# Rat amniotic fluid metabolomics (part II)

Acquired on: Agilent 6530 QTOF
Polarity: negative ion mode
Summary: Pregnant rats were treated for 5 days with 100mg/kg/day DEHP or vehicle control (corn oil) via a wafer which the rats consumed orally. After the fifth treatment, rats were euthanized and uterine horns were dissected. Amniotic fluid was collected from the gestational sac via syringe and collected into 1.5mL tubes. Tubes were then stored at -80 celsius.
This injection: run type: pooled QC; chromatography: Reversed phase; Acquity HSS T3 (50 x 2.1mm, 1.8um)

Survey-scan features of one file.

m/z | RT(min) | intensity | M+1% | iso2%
258.056 | 16.48 | 1.1e3 | - | -
225.064 | 16.50 | 2.5e3 | - | -
170.870 | 16.51 | 1.0e3 | - | -
219.847 | 16.52 | 1.5e3 | - | -
229.146 | 16.56 | 1.1e3 | - | -
229.143 | 16.57 | 1.0e3 | - | -
267.114 | 16.58 | 4.2e3 | 23 | -
224.564 | 16.59 | 2.1e3 | - | -
173.926 | 16.61 | 1.4e3 | - | -
440.887 | 16.62 | 9.6e2 | - | -
239.905 | 16.63 | 1.1e3 | - | -
232.917 | 16.64 | 1.7e3 | - | -
207.930 | 16.64 | 1.3e3 | - | -
230.957 | 16.64 | 1.1e3 | - | -
235.927 | 16.67 | 1.2e3 | - | -
230.955 | 16.70 | 1.3e3 | - | -
207.933 | 16.71 | 1.5e3 | - | -
175.959 | 16.72 | 1.2e3 | - | -
233.861 | 16.72 | 9.5e2 | - | -
232.915 | 16.72 | 2.1e3 | - | -
368.890 | 16.80 | 1.0e3 | - | -
447.217 | 16.83 | 1.2e3 | - | -
440.889 | 16.83 | 1.0e3 | - | -
235.924 | 16.87 | 1.2e3 | - | -
279.867 | 16.91 | 1.1e3 | - | -
104.954 | 16.92 | 1.4e3 | - | -
129.973 | 16.92 | 9.4e2 | - | -
269.841 | 16.92 | 9.5e2 | - | -
211.918 | 16.95 | 9.3e2 | - | -
239.126 | 16.96 | 2.3e3 | - | -
217.865 | 16.96 | 1.2e3 | - | -
146.936 | 16.97 | 1.5e3 | - | -
265.853 | 16.97 | 1.3e3 | - | -
161.045 | 16.97 | 9.7e2 | - | -
239.076 | 16.97 | 9.7e2 | - | -
235.926 | 16.97 | 1.1e3 | - | -
201.149 | 16.99 | 1.4e3 | - | -
178.968 | 17.01 | 1.3e3 | - | -
239.081 | 17.03 | 9.4e2 | - | -
172.868 | 17.04 | 9.1e2 | - | -
295.110 | 17.06 | 2.0e3 | 22 | -
152.979 | 17.06 | 1.2e3 | - | -
238.929 | 17.13 | 9.5e2 | - | -
232.915 | 17.14 | 2.1e3 | - | -
238.931 | 17.16 | 1.1e3 | - | -
347.186 | 17.17 | 1.8e3 | 20 | -
207.929 | 17.17 | 1.1e3 | - | -
372.901 | 17.18 | 1.5e3 | - | -
154.973 | 17.20 | 1.0e3 | - | -
255.079 | 17.21 | 2.6e3 | 20 | 29
528.294 | 17.21 | 1.5e3 | 29 | -
258.056 | 17.21 | 1.3e3 | - | -
258.060 | 17.22 | 9.6e2 | - | -
279.866 | 17.23 | 1.1e3 | - | -
178.971 | 17.28 | 1.1e3 | - | -
229.874 | 17.30 | 9.2e2 | - | -
377.157 | 17.32 | 1.9e3 | - | -
173.926 | 17.32 | 1.7e3 | - | -
269.841 | 17.32 | 1.1e3 | - | -
420.250 | 17.33 | 2.0e3 | 35 | -
249.148 | 17.33 | 1.0e3 | - | -
178.967 | 17.34 | 1.1e3 | - | -
377.161 | 17.37 | 9.7e2 | - | -
194.082 | 17.37 | 1.2e3 | - | -
239.902 | 17.37 | 1.0e3 | - | -
207.932 | 17.39 | 1.4e3 | - | -
255.822 | 17.41 | 1.5e3 | - | -
239.082 | 17.42 | 1.5e3 | - | -
329.153 | 17.42 | 9.9e2 | - | -
361.164 | 17.42 | 1.9e3 | 31 | -
178.972 | 17.42 | 1.1e3 | - | -
225.066 | 17.44 | 2.8e3 | - | -
235.927 | 17.44 | 1.0e3 | - | -
281.864 | 17.44 | 9.5e2 | - | -
327.135 | 17.47 | 9.6e2 | - | -
129.973 | 17.48 | 1.0e3 | - | -
257.822 | 17.49 | 1.1e3 | - | -
230.955 | 17.50 | 1.2e3 | - | -
178.971 | 17.52 | 1.2e3 | - | -
541.338 | 17.53 | 1.6e3 | 33 | -
531.308 | 17.53 | 9.4e2 | - | -
219.847 | 17.56 | 1.5e3 | - | -
372.900 | 17.57 | 1.4e3 | - | -
279.614 | 17.59 | 9.5e2 | - | -
224.564 | 17.62 | 2.2e3 | - | -
309.173 | 17.62 | 1.3e3 | - | -
279.865 | 17.62 | 1.2e3 | - | -
239.083 | 17.62 | 1.3e3 | - | -
417.225 | 17.64 | 1.1e3 | - | -
496.272 | 17.64 | 1.1e3 | - | -
385.213 | 17.65 | 1.1e3 | - | -
170.943 | 17.66 | 9.1e2 | - | -
316.949 | 17.67 | 1.0e3 | - | -
136.862 | 17.68 | 9.3e2 | - | -
361.165 | 17.69 | 1.3e3 | 26 | -
129.975 | 17.69 | 9.2e2 | - | -
238.932 | 17.72 | 1.2e3 | - | -
221.843 | 17.72 | 1.1e3 | - | -
239.080 | 17.72 | 9.8e2 | - | -
956.977 | 17.73 | 1.6e3 | - | -
